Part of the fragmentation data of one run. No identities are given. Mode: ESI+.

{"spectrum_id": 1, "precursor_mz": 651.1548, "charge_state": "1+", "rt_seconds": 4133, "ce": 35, "mz": [212.8211,231.1902,271.0501,272.0598,313.2574,314.1467,403.1544,404.2611,433.2545,434.1797,474.9651,476.1868,501.0211,502.2644,519.0762,520.1891,560.1047,565.5764,566.1824,592.3176,594.9213,605.3381,607.9819,613.6633,616.5073,633.2419,634.2005,635.1064], "intensity": [1,1,100,99,1,3,1,3,2,6,1,4,1,2,26,95,1,3,11,2,1,1,2,1,2,4,2,2]}

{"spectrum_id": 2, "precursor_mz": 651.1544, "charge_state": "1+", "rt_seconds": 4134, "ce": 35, "mz": [228.9992,271.0262,272.0749,314.3177,375.4498,404.3031,432.9978,434.0748,475.2599,476.1860,484.1431,489.5011,502.3020,519.2808,520.1933,565.4173,566.3029,570.6572,591.6290,598.2386,608.2285,633.6014,634.2856], "intensity": [1,100,99,2,1,2,3,6,2,4,2,1,2,37,86,5,7,2,2,1,2,3,3]}

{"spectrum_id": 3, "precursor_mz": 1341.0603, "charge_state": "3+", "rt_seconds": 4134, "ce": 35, "mz": [471.1429,1088.0901,1160.5116,1265.8816,1274.4261,1283.0435,1366.7178,1377.8582,1419.3082,1475.6022,1619.0250,1625.1519], "intensity": [13,17,9,32,46,19,8,15,32,28,17,100]}

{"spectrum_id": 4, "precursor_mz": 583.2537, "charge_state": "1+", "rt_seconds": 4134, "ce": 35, "mz": [208.9492,210.0923,224.0417,237.0216,238.1593,253.1565,269.1758,270.1528,271.2350,285.1899,286.1965,297.1349,298.0956,299.2498,300.2296,451.2797,510.2228,511.3267,523.3048,524.4016,539.3821,540.3285,565.3684,566.3165,567.2653], "intensity": [3,2,1,3,2,3,5,2,3,1,1,100,44,12,4,1,2,2,1,1,3,4,16,17,3]}

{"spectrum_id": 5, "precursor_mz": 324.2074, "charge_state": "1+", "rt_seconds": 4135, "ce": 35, "mz": [212.1395,222.0800,268.2200,306.1299], "intensity": [3,4,100,2]}

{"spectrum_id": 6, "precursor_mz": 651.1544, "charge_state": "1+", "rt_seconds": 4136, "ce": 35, "mz": [271.0746,272.1549,368.4250,403.2057,404.2042,433.0312,434.0125,475.3831,476.1003,502.0476,519.1265,520.0901,564.7367,566.1177,633.9953,635.0428,642.6648], "intensity": [100,92,1,1,2,2,5,2,4,2,19,89,2,7,6,2,2]}

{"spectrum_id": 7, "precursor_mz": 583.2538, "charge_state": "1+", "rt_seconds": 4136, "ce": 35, "mz": [209.0921,210.0958,237.1608,238.2036,253.0661,269.1167,270.1298,271.1957,279.0579,285.1176,297.1225,298.1718,299.2040,300.2081,510.4610,523.4911,524.3021,525.3579,539.4249,540.4633,555.4286,565.3276,566.3569,567.2885], "intensity": [2,1,3,2,3,6,2,1,1,2,100,42,14,4,2,2,2,1,3,3,1,15,18,3]}

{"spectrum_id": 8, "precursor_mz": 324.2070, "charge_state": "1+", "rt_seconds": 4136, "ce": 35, "mz": [212.0719,222.1122,268.1600,278.1190,306.2011], "intensity": [3,4,100,1,2]}

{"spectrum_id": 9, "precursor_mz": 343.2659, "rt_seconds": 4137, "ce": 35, "mz": [247.2603,269.1807,307.2875,325.2018], "intensity": [2,1,4,100]}

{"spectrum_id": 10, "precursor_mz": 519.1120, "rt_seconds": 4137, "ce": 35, "mz": [271.0754,433.0452,475.0051,500.9691], "intensity": [100,18,5,4]}

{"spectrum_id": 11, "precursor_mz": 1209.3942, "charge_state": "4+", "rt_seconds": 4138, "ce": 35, "mz": [410.1068,544.0377,779.4673,1047.4476,1054.5703,1120.7034,1135.3054,1191.1848,1210.9080,1255.3616,1261.1464,1289.7219,1306.8400,1420.9301,1432.1764,1457.6117,1459.8398,1460.9042,1465.0593,1469.9012,1475.6967,1557.3594,1570.0679], "intensity": [20,27,20,15,18,19,27,24,18,72,61,33,20,59,18,21,38,27,15,19,100,54,15]}

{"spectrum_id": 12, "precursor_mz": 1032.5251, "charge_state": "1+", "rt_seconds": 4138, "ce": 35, "mz": [501.6900,540.4814,578.6479,598.7009,619.5137,679.1882,680.3306,685.5891,690.5320,697.9991,707.4751,708.5602,739.1241,749.6278,750.2583,781.4098,798.2609,816.5962,824.3059,869.5353,870.4921,885.1931,950.2620,960.2645,986.7493,996.3408,1014.2786,1015.0417], "intensity": [3,2,4,2,2,5,6,1,2,3,15,28,4,2,2,5,3,8,3,10,50,4,3,2,2,8,100,2]}

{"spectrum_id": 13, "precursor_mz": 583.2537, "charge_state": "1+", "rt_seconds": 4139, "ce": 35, "mz": [208.9851,237.2524,238.1436,251.2019,253.2099,254.2311,269.0466,270.1280,271.1266,286.2858,295.0269,297.1212,298.1186,299.2089,300.2338,325.1099,461.2688,511.3835,522.2029,523.3408,524.2023,539.4268,540.3256,555.3138,556.3560,565.2982,566.2993,567.3245], "intensity": [3,2,2,1,2,2,3,3,2,1,1,100,54,12,6,2,2,1,1,1,2,4,5,1,2,5,25,4]}

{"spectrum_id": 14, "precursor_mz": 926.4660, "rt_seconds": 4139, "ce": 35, "mz": [625.4938,643.4047,675.5181,746.3674,747.5285,764.2928,788.3052,806.3345,854.3195,872.3961,890.3668,908.4280], "intensity": [1,4,8,6,1,100,2,3,1,4,6,3]}

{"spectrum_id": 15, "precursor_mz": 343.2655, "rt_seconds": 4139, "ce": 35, "mz": [150.9629,269.2184,307.1185,325.2134,326.3613], "intensity": [1,1,4,100,1]}

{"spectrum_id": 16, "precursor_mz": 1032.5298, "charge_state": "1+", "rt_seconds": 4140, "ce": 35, "mz": [307.8893,362.0411,413.9345,428.2144,435.2463,584.5030,586.2834,601.5336,618.2983,619.0225,679.3073,707.0333,708.4636,740.9389,741.8362,781.3220,816.4719,851.3318,851.9480,869.3843,870.4174,902.7848,909.1034,972.0039,995.9347,996.5527,1014.2854,1017.1346], "intensity": [7,2,3,3,3,2,3,3,4,4,5,5,11,3,2,3,12,2,2,17,58,3,5,5,4,8,100,3]}

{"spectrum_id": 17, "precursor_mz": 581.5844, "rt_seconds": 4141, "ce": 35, "mz": [283.0617,284.0261,287.0943,295.2391,335.1373,374.9237,407.3359,409.3293,415.4935,417.0942,433.3492,446.2574,449.1301,450.2197,475.3948,479.3117,492.9031,505.3558,507.8199,509.2064,521.4135,523.4133,538.2271,544.0372,545.2537,547.4537,563.0300,564.0504], "intensity": [32,16,34,58,18,27,16,19,20,56,22,24,24,18,19,60,19,23,19,48,21,60,91,23,38,34,100,62]}

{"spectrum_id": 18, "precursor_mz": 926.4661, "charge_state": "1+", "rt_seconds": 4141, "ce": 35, "mz": [553.3896,641.5301,643.2271,675.3279,746.4861,763.7842,764.4193,783.3562,788.3880,806.3393,872.3218,890.3164,908.4619], "intensity": [1,1,3,9,7,8,100,1,3,2,3,8,2]}

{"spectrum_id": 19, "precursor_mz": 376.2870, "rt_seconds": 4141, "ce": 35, "mz": [114.9324,157.0677,158.9240,170.8567,174.0469,191.1498,195.1704,214.9821,220.0304,236.9208,254.8358,287.0875,292.2217,293.9595,307.1339,309.1395,316.3908,318.0370,327.2755,328.3367,330.2292,331.2707,334.2281,334.8984,340.7156,348.3976,358.2464,359.2750], "intensity": [5,4,9,10,5,19,6,28,6,6,4,9,10,6,8,9,7,8,20,12,6,10,17,7,36,16,100,51]}

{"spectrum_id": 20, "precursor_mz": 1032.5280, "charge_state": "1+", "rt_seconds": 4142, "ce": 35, "mz": [308.0249,350.2675,542.9928,586.2642,657.6159,679.4149,707.1371,708.2091,723.6080,741.0972,750.4311,781.3702,852.2885,870.4082,885.5734,897.3445,939.7213,948.2699,972.7605,985.8733,996.1691,1000.4192,1013.6565,1014.4299,1017.1914,1018.3662], "intensity": [9,1,2,3,5,3,4,5,2,1,3,3,5,28,8,2,1,1,2,2,2,7,13,100,1,1]}

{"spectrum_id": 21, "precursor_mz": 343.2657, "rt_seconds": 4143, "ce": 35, "mz": [247.2478,307.3182,325.2065], "intensity": [1,4,100]}

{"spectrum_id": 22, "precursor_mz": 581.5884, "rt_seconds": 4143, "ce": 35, "mz": [221.0464,275.2165,280.2706,284.3102,287.1324,291.0348,297.3515,335.2178,381.7610,409.2318,418.3366,439.3315,449.3831,452.3824,460.2557,462.1344,479.4258,483.0245,484.1918,509.0328,521.2126,522.7733,523.3912,535.7526,538.0991,563.1772,564.4395,572.5446], "intensity": [23,43,26,32,100,29,27,39,25,37,51,24,33,29,37,24,47,24,24,82,74,30,55,27,66,98,26,32]}

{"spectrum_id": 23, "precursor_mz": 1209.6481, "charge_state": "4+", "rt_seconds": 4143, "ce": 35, "mz": [473.2946,824.4238,961.5142,1047.4802,1191.7107,1275.1202,1427.0288,1466.3984,1470.1320,1475.8915,1648.2655,1764.7854], "intensity": [3,7,8,16,6,30,18,16,24,100,22,16]}

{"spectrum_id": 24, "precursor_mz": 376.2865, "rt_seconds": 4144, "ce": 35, "mz": [123.0467,131.1538,150.1942,157.1252,178.8441,181.1277,189.1316,192.9972,196.1882,201.0177,226.1120,227.0526,229.9976,254.2388,290.2468,291.2354,316.1066,325.3100,327.2666,340.2878,341.0101,348.2207,354.9922,355.7612,358.2425,359.2365,361.2798,367.3535], "intensity": [26,10,7,6,16,31,8,11,9,9,16,8,8,6,8,6,45,6,13,12,14,18,11,7,100,63,13,13]}

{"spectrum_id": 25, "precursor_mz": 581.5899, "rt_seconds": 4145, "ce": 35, "mz": [214.8496,283.1856,286.8472,307.1365,353.0364,373.3169,397.2463,407.1861,416.9614,423.2962,434.9659,465.2113,469.4263,493.3851,508.1946,509.4088,519.2394,521.3989,523.4050,535.1647,537.2549,538.4654,545.5591,549.4020,553.0567,558.7342,563.4115,567.1607], "intensity": [13,14,44,15,15,29,11,20,20,20,13,13,14,12,12,44,14,69,84,11,25,40,16,19,15,13,100,15]}

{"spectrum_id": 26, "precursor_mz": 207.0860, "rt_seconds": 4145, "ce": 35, "mz": [68.9744,82.9922,88.9811,98.9035,100.9534,110.9679,118.8649,123.0163,128.9245,132.9653,145.0149,146.9738,148.9708,150.9262,161.1476,163.0178,164.9765,171.0508,174.9115,175.9960,177.0066,179.0805,189.0748,192.0827], "intensity": [4,2,11,1,1,6,1,2,18,21,17,61,3,49,2,2,6,2,3,18,10,5,100,4]}

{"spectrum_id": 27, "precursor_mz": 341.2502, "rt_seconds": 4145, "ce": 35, "mz": [109.0639,121.0340,133.0059,135.0989,137.0723,147.0070,149.0797,150.9612,161.0572,163.1104,168.9551,175.1205,189.0046,196.8971,205.1258,209.0733,213.0790,217.1031,231.1468,245.0873,247.2735,270.8573,281.1572,295.2351,299.1331,305.2823,313.1794,323.2205], "intensity": [3,4,1,4,1,2,2,1,2,2,1,1,2,2,1,2,1,3,1,1,5,1,1,2,3,3,2,100]}

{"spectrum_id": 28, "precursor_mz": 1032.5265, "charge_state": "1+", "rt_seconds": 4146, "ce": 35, "mz": [308.3083,335.3887,417.1404,599.2108,610.9382,679.2512,687.3964,707.5388,709.3817,724.3579,742.3949,751.8081,761.4454,771.4337,784.8691,850.8365,863.1520,870.5048,871.4814,886.4967,899.2451,935.3571,997.5032,1015.2444,1017.1775], "intensity": [5,2,1,5,2,4,4,2,8,1,4,2,1,4,1,2,3,1,9,3,2,1,5,100,1]}

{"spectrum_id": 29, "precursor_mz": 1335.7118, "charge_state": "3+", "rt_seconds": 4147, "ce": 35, "mz": [473.0055,491.0918,509.2787,605.8184,771.1043,850.3837,868.5199,1006.6377,1036.2898,1078.3188,1149.2383,1167.5157,1214.6505,1248.4950,1266.1680,1324.1062,1368.9822,1369.5911,1371.2375,1418.7830,1419.5148,1475.1743,1475.8945,1608.3329,1616.8108,1617.5487,1618.3241,1747.7955], "intensity": [6,12,5,6,19,11,7,4,23,9,18,19,34,28,16,7,67,5,12,51,16,100,10,14,99,14,4,13]}

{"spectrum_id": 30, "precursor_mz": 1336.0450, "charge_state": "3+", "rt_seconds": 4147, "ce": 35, "mz": [560.3744,606.3845,624.1272,753.1230,771.0271,913.0178,953.2678,1006.6866,1018.4872,1036.1891,1037.2013,1080.0181,1127.3916,1167.4578,1168.6514,1186.2975,1266.3605,1267.5250,1369.4017,1370.2810,1419.0355,1475.0214,1475.7384,1524.6407,1549.4149,1576.8090,1616.7831,1617.4159], "intensity": [4,6,5,6,14,8,4,5,3,26,13,12,4,9,6,5,25,5,50,7,41,10,100,11,3,3,18,57]}

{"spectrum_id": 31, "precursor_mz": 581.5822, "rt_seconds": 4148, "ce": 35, "mz": [267.0010,281.0740,283.9156,295.2557,333.1506,337.2589,362.7783,367.8836,373.1116,409.4433,417.0970,418.3005,435.2870,437.2484,452.0554,465.2124,493.4924,499.7156,509.3165,519.3631,521.5065,523.2818,527.9346,538.2764,539.3387,546.0727,553.5777,563.2775], "intensity": [17,22,28,47,51,22,30,20,29,56,21,40,22,28,22,31,27,26,21,18,22,100,16,20,28,16,31,91]}

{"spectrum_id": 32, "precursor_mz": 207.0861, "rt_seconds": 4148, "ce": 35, "mz": [69.0023,88.9619,110.9539,128.9161,133.0475,145.0055,146.9337,149.0982,150.9704,161.0632,164.9455,166.0201,171.0997,175.0987,176.0226,177.1324,179.1480,188.9843,191.0402,191.9835], "intensity": [3,7,5,14,20,15,56,3,43,2,2,1,2,2,15,7,4,100,2,2]}

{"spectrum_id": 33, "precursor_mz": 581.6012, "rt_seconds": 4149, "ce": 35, "mz": [225.2051,268.9506,284.1362,287.2131,335.2573,373.1567,379.1590,383.3697,407.4809,417.0276,418.4103,449.3340,451.5124,489.5741,493.2205,495.3052,502.9011,507.3829,509.2255,521.2892,522.2493,523.3442,524.3880,536.4042,537.1364,545.4775,563.3238,564.4356], "intensity": [16,20,15,75,19,23,16,15,12,36,20,27,13,22,21,18,11,15,38,46,18,19,16,10,26,19,100,43]}

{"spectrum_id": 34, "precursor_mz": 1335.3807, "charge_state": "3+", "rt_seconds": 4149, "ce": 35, "mz": [491.3966,621.1901,648.2882,771.2715,1018.1326,1036.1538,1054.4202,1078.3718,1080.5704,1127.1917,1167.0227,1185.9214,1209.8213,1214.5331,1266.0485,1290.8557,1369.2190,1369.9602,1410.3002,1418.7184,1419.3657,1475.1561,1607.7821,1617.1304,1618.1576,1619.5905,1690.0399,1843.8561], "intensity": [15,4,12,22,7,24,12,14,4,12,8,10,5,13,14,14,69,8,5,63,6,100,14,70,8,5,22,9]}

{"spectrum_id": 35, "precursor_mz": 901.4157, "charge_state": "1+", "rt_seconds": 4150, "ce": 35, "mz": [616.4514,618.3982,632.3687,650.4429,704.2315,721.3459,739.2657,744.4059,763.4900,829.4940,847.3475,865.3586,883.2498], "intensity": [2,6,1,15,1,10,100,1,2,2,3,2,2]}

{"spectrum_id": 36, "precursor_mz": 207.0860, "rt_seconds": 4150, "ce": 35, "mz": [68.9403,83.0121,88.9819,101.0755,111.0643,123.0192,128.9823,133.0159,145.0309,147.0001,148.9838,151.0722,165.0865,171.1724,175.0361,176.0736,177.0200,179.1551,189.0989,190.9572,192.1090], "intensity": [2,1,10,1,4,2,15,25,15,61,2,44,3,2,2,12,9,7,100,2,3]}

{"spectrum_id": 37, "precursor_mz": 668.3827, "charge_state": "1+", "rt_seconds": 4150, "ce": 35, "mz": [201.9161,203.1215,224.2639,234.9571,266.3286,287.3302,307.2759,324.0262,327.2166,350.0151,419.1502,425.2078,453.1185,457.3166,466.5027,471.5388,505.7206,534.1567,536.0715,570.2748,625.2855,626.4705,632.2711,633.3890,634.6682,637.3342,650.8664,652.4752], "intensity": [15,17,18,15,15,32,30,33,18,21,15,27,15,100,29,38,16,18,46,14,19,19,49,69,21,18,65,17]}

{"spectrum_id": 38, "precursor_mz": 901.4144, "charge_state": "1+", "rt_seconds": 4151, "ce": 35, "mz": [600.4742,618.4565,632.4624,650.2916,721.2689,739.2526,763.3959,780.5276,829.4120,847.3016,865.3532,883.3273], "intensity": [2,4,2,15,10,100,4,1,1,3,4,1]}

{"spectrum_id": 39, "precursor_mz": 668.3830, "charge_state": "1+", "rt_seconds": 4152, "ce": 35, "mz": [209.1300,235.2031,272.1050,304.0982,327.1859,351.1701,453.3871,457.3604,468.3085,471.2790,472.3728,488.2911,488.8928,506.1645,507.9999,533.9691,536.1518,546.3876,548.7136,552.7189,577.1843,607.3592,623.1202,632.7766,635.7637,637.8987,650.2446,657.5165], "intensity": [14,13,20,15,28,12,49,84,14,43,22,17,35,28,16,13,19,21,14,14,16,13,12,29,36,20,100,15]}

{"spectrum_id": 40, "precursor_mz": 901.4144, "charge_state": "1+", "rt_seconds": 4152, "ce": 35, "mz": [489.2043,528.4411,617.3066,619.1696,631.4677,633.4028,650.2068,651.3755,661.7299,677.4622,704.5809,705.4693,721.5676,722.4042,739.1700,740.3082,745.1052,764.1416,782.3018,806.1869,812.2031,830.3253,848.2896,866.3355,884.2858], "intensity": [1,1,3,7,1,2,2,12,1,2,1,3,4,8,19,100,1,2,2,2,1,1,4,3,3]}

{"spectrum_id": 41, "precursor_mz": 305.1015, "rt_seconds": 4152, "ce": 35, "mz": [202.9915,259.0686,287.2052], "intensity": [100,1,2]}

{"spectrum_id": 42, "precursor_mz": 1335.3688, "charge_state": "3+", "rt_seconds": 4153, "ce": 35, "mz": [1010.1964,1211.2078,1273.4462,1316.7017,1475.5280], "intensity": [100,35,30,62,40]}

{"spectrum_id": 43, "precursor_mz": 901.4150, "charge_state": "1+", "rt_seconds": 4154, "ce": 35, "mz": [414.9637,600.4259,616.4014,618.3588,632.3729,650.3984,721.3624,739.2243,744.5027,762.9866,781.2925,812.5550,829.4280,847.4030,865.1737,883.3994], "intensity": [1,1,1,5,1,12,8,100,1,3,2,1,2,3,2,3]}

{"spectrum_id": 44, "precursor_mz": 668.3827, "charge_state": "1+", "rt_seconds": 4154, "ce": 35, "mz": [206.8994,237.3016,271.2130,287.9244,327.0782,335.9808,407.4991,425.2148,453.2419,457.5427,471.3022,484.3976,485.4111,488.1830,515.8964,517.3830,526.7364,540.2139,581.3234,601.9296,608.0817,609.6779,615.3163,624.0960,633.2691,649.0539,650.3790,651.1825], "intensity": [12,11,12,47,27,17,19,17,20,55,79,13,41,32,13,20,13,18,15,14,11,17,15,17,67,14,100,12]}

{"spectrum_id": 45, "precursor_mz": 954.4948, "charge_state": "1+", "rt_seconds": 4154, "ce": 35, "mz": [669.5668,671.3609,685.3449,703.4116,745.2917,774.4131,775.4653,792.3671,816.4178,834.2917,882.5493,900.5737,918.5610,936.4077], "intensity": [1,7,2,11,1,9,1,100,3,1,2,2,5,2]}

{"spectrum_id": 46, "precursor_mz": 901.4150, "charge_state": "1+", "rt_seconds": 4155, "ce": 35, "mz": [601.4811,616.3116,618.4202,619.3679,650.4175,651.3851,705.3040,721.6104,722.4582,727.3854,736.5585,739.3793,740.3485,745.8131,746.4957,763.4514,764.4667,777.3809,782.2609,830.3243,848.3378,866.2930,884.3878], "intensity": [1,1,2,4,5,14,1,3,7,1,1,23,100,2,1,2,2,1,2,1,2,4,2]}

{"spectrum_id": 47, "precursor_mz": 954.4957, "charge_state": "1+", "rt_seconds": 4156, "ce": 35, "mz": [653.4251,669.5980,671.3688,703.4026,757.4031,774.3412,792.3187,816.4700,834.5150,882.5003,900.5140,918.3527,936.5425], "intensity": [1,1,6,10,1,10,100,4,3,2,5,5,1]}

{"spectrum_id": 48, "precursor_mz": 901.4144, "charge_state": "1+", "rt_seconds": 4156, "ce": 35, "mz": [507.3694,601.4285,617.3588,618.2374,619.4337,632.7739,649.5426,650.4259,651.4573,705.4658,721.2285,722.4008,739.5455,740.3041,743.3136,763.3845,764.3479,781.9874,813.2115,830.4511,848.3358,866.4558,884.3233], "intensity": [1,2,2,1,5,1,1,6,12,1,2,7,30,100,2,1,3,2,2,3,4,4,4]}

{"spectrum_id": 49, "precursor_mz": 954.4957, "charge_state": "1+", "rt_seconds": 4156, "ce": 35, "mz": [654.2404,670.6189,671.3506,672.3506,686.3409,703.4030,704.4180,758.4642,775.3965,792.4704,793.3481,817.4453,835.3369,866.5884,901.3901,919.4954,937.2636], "intensity": [3,1,1,8,2,3,9,2,14,23,100,3,2,1,7,7,2]}

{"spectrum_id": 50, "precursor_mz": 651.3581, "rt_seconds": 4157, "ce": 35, "mz": [271.0381,403.1081,433.0585,475.0354,501.0236,519.1886,565.1758], "intensity": [100,2,5,2,2,57,6]}

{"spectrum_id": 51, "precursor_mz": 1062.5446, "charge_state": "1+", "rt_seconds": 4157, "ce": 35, "mz": [494.2842,531.3887,547.2852,646.2684,813.4294,846.3983,864.4142,915.1079,951.7203,1002.7734,1008.0703,1008.7146,1026.3163,1044.3303,1045.2209], "intensity": [1,2,5,1,2,3,3,4,1,2,2,2,81,100,4]}

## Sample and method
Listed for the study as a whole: Petroselinum crispum, blank sample
MS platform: LTQ-FT (Thermo Fisher Scientific)
This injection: treatment: greenhouse grown; tissue: shoot; cultivar: Paramount; organism: Petroselinum crispum
Study: LC-MS analysis of parsley
